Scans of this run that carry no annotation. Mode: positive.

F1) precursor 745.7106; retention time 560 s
strong (>30%): 88.078 745.704
medium (5-30%): 59.067 184.076
weak (<5%): 687.543 728.491

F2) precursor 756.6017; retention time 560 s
strong (>30%): 756.604
medium (5-30%): 337.244 355.253 696.582 696.608
weak (<5%): 184.074 397.291 397.308 416.303 721.512

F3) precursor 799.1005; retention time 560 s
strong (>30%): 217.018 411.047
medium (5-30%): 605.072 799.106

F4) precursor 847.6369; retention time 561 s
strong (>30%): 195.036 847.635
medium (5-30%): 680.616
weak (<5%): 116.966 787.584 789.622

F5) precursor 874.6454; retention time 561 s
strong (>30%): 217.018 680.617 874.646

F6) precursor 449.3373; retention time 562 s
strong (>30%): 59.063 449.339
medium (5-30%): 116.968 195.037 196.041 197.039 254.095 255.097 373.061
weak (<5%): 117.970 255.204

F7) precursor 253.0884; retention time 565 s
strong (>30%): 59.063 116.969 195.037
medium (5-30%): 134.979 253.089

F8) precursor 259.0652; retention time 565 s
strong (>30%): 259.065
medium (5-30%): 98.976 158.013
weak (<5%): 59.065 116.988 138.970 176.032 199.039 199.892 202.158 217.019 217.025 218.013 218.029

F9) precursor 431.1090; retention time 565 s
strong (>30%): 195.036 237.083
medium (5-30%): 116.967 431.109

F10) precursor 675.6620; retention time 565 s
strong (>30%): 640.627
medium (5-30%): 360.353 675.665

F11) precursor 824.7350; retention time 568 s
strong (>30%): 824.730
medium (5-30%): 264.269 502.498 551.497 765.597 806.737
weak (<5%): 184.073 509.460 523.423 523.453 537.487 543.493 544.497 565.475 641.606 764.541 764.571 806.580

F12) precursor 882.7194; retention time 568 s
strong (>30%): 882.720
medium (5-30%): 184.073 571.471 573.483 575.501 865.685
weak (<5%): 59.063 217.019 585.433 597.515 599.493 601.513 623.508 688.572 822.539 823.626 824.653 865.710

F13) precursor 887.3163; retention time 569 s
strong (>30%): 887.316
medium (5-30%): 59.064 577.533 589.482 614.486 717.607 827.536 869.715 870.724
weak (<5%): 195.028 411.041 575.518 576.504 603.542 827.562

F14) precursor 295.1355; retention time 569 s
strong (>30%): 116.969 195.037 237.084
medium (5-30%): 134.979

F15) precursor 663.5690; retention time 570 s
strong (>30%): 369.352 663.567
medium (5-30%): 277.216 295.226 495.269 551.325 607.388
weak (<5%): 243.210 311.290

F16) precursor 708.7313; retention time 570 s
strong (>30%): 708.735
medium (5-30%): 59.063 369.350 673.616
weak (<5%): 369.335 593.519 673.589 691.593

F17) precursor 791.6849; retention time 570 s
strong (>30%): 791.682
medium (5-30%): 59.063 184.068 606.553 773.555
weak (<5%): 195.036 491.407 492.419 494.430 496.435 497.444 518.424 574.508 606.529 728.494 757.538 774.664 789.101

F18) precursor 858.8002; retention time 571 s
strong (>30%): 547.468 549.482
medium (5-30%): 184.074 573.490 575.504 613.474 841.689

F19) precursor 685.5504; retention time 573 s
strong (>30%): 650.614 685.547
medium (5-30%): 317.212 369.345 370.357 383.320 668.618
weak (<5%): 313.267 429.093

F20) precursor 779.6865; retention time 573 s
strong (>30%): 779.683
medium (5-30%): 59.063 744.620
weak (<5%): 221.047 222.048 462.298 474.324 491.330 492.344 726.616 762.621 762.709 777.212

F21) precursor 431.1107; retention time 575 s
strong (>30%): 195.036 237.083
medium (5-30%): 116.969 431.106

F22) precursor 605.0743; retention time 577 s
strong (>30%): 217.019 411.049
medium (5-30%): 605.079

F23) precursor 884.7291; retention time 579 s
strong (>30%): 573.485 575.501 884.733
medium (5-30%): 867.699
weak (<5%): 577.519 599.500 601.516

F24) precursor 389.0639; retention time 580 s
strong (>30%): 195.036
medium (5-30%): 116.968 371.053 389.064

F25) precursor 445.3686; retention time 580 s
strong (>30%): 445.365
medium (5-30%): 109.100 193.087 195.033 289.291 305.227 307.297 341.016 417.373 427.353
weak (<5%): 69.068 81.073 83.089 139.076 189.134 203.111 403.354 428.378

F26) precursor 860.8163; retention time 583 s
strong (>30%): 549.486
medium (5-30%): 573.485 575.502 577.516 601.517 843.704
weak (<5%): 547.471

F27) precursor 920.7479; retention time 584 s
strong (>30%): 920.753
medium (5-30%): 595.468 597.485 601.521 603.529 605.529 775.664 885.778 903.761
weak (<5%): 122.083 467.377 491.373 575.498 595.496 599.505 757.614 757.661 860.524

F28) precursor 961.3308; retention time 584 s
strong (>30%): 961.327
medium (5-30%): 59.062 650.531
weak (<5%): 59.068 517.350 650.500 925.785

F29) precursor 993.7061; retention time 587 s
strong (>30%): 195.036 993.704
medium (5-30%): 848.678
weak (<5%): 116.968

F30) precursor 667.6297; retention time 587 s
strong (>30%): 59.064 369.350 370.350 411.359 650.553
medium (5-30%): 195.036 237.079 329.258

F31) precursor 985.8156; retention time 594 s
strong (>30%): 900.710
weak (<5%): 823.681

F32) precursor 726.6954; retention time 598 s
strong (>30%): 691.657
medium (5-30%): 341.305 425.399 726.693

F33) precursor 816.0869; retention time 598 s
strong (>30%): 184.074
medium (5-30%): 516.522 543.437 551.495 577.533 622.040 758.552 758.579 797.668 797.701
weak (<5%): 185.076 518.540 519.442 797.632 798.776

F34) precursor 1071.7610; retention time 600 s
strong (>30%): 195.036 1071.752
medium (5-30%): 116.969 877.718

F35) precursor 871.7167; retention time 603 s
strong (>30%): 573.486 574.488 575.501 576.504 597.486 598.490 599.502 600.504 854.727
medium (5-30%): 261.222 263.238 571.472 572.474 601.518 602.520 836.718 868.955
weak (<5%): 337.274

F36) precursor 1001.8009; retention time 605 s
strong (>30%): 625.466 626.468 1001.807
medium (5-30%): 122.081 285.169 635.460 659.464
weak (<5%): 286.174 551.429 637.468 926.731 926.759

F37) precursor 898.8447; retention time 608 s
strong (>30%): 598.490 599.497 600.506 601.510 602.522 603.525 881.749
medium (5-30%): 597.487 863.735
weak (<5%): 575.496 576.505 577.508 625.511 895.885

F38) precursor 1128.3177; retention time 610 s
strong (>30%): 1128.309
medium (5-30%): 355.068 429.089
weak (<5%): 221.085 281.049 295.102 341.017 369.120 415.036 503.107 577.127 651.135 1095.268 1111.254 1111.290

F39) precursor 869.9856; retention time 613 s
strong (>30%): 549.486 551.501 571.477 573.489 575.503 597.484 599.496 853.725
medium (5-30%): 523.474 572.477 574.486 576.503 577.518 598.498 601.519 625.514 852.682 852.714

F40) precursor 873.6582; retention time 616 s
strong (>30%): 573.486 574.489 575.499 576.503 578.519 599.500 600.503 602.519 856.740
medium (5-30%): 261.222 263.238 264.241 313.273 577.517 601.518 838.732 870.965
weak (<5%): 337.274

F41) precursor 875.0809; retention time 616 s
strong (>30%): 575.498 576.504 577.507 600.505 601.508 857.746
medium (5-30%): 263.237 573.486 574.490 578.521 579.524 599.503 602.521 603.523 839.735 871.959
weak (<5%): 264.241

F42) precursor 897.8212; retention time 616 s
strong (>30%): 575.502 576.506 600.505 624.505 880.743
medium (5-30%): 287.238 313.274 549.486 550.489 551.501 552.505 577.516 578.521 598.489 599.501 601.517 602.524 623.503

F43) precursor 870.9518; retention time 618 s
strong (>30%): 573.484 575.502 597.484 599.502 853.722
medium (5-30%): 261.221 313.273 523.476 549.488 551.502 571.466 577.510 603.526 835.710
weak (<5%): 233.190 625.510

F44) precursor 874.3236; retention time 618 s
strong (>30%): 575.500 576.504 577.509 599.500 600.504 601.509
medium (5-30%): 573.484 574.489 578.520 579.523 602.520 603.523 856.744 857.747

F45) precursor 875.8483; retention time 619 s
strong (>30%): 575.496 576.502 577.508 578.512 600.504 601.508 602.511 858.749
medium (5-30%): 574.488 579.523 580.525 599.500 603.522 604.526 840.737

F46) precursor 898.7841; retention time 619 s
strong (>30%): 599.498 601.513 603.529 881.752 898.778
medium (5-30%): 261.222 263.237 265.253 337.273 339.289 575.501 597.485 625.516 863.744 895.896
weak (<5%): 627.532

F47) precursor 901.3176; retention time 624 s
strong (>30%): 578.521 579.524 601.515 602.519 603.529 883.761 901.313
medium (5-30%): 577.515 580.529 596.855 597.865 599.497 600.505 604.533 612.884 626.518 627.525 884.766

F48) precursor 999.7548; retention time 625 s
strong (>30%): 195.036 999.750
medium (5-30%): 939.745
weak (<5%): 116.969 142.124 143.120 853.700

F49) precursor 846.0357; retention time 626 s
strong (>30%): 546.461 546.560 547.477 549.476 549.500 573.493 574.477 575.513 601.523 787.614 787.667
medium (5-30%): 545.459 547.503 548.478 548.577 603.529 828.707

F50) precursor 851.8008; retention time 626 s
strong (>30%): 551.494 552.502 553.509 554.514 576.505 577.509 578.513
medium (5-30%): 549.484 550.489 575.502 579.525 580.528 605.541 606.543 834.747
weak (<5%): 604.536

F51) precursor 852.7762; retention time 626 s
strong (>30%): 852.780
medium (5-30%): 551.495 552.500 553.504 554.513 576.504 577.506 578.512 579.515
weak (<5%): 550.489 555.516 580.531 581.533 605.549 606.545 607.551 835.758

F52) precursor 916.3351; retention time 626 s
strong (>30%): 611.877 612.884 613.890 916.334
medium (5-30%): 59.064 610.870
weak (<5%): 614.893

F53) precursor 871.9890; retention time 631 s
strong (>30%): 563.505 572.574 573.483 574.484 574.594 575.502 576.505 599.499
medium (5-30%): 537.490 577.524 597.485 598.498 600.495 601.516 854.713 854.734 854.840 855.738

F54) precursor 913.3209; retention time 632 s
strong (>30%): 609.866 913.318
medium (5-30%): 608.857 610.871 611.875 612.883 894.856
weak (<5%): 264.269 591.532 592.535 607.854 613.888 614.620 895.865

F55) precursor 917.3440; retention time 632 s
strong (>30%): 612.884 613.891 917.341
medium (5-30%): 611.878 614.895

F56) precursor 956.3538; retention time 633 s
strong (>30%): 956.352
medium (5-30%): 59.063
weak (<5%): 100.113 576.522 608.574 611.879 612.885 613.891 656.556 762.596 953.279

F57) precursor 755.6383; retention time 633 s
strong (>30%): 755.644
medium (5-30%): 59.063 369.352
weak (<5%): 510.462 670.559 738.623

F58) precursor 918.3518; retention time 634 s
strong (>30%): 613.889 918.346
medium (5-30%): 612.883 614.895

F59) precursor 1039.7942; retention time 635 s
strong (>30%): 195.036 881.749 1039.794
medium (5-30%): 116.968 877.809 881.779 986.733 1004.768
weak (<5%): 851.803 857.726

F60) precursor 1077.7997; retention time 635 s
strong (>30%): 195.037 1077.794
medium (5-30%): 882.762 883.758
weak (<5%): 116.968

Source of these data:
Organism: Homo sapiens
Study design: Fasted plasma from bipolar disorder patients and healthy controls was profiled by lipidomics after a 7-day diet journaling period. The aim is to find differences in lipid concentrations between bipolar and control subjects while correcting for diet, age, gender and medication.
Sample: material: fasted plasma; clinical group: bipolar disorder (type I); method: positive mode QTOF
Study: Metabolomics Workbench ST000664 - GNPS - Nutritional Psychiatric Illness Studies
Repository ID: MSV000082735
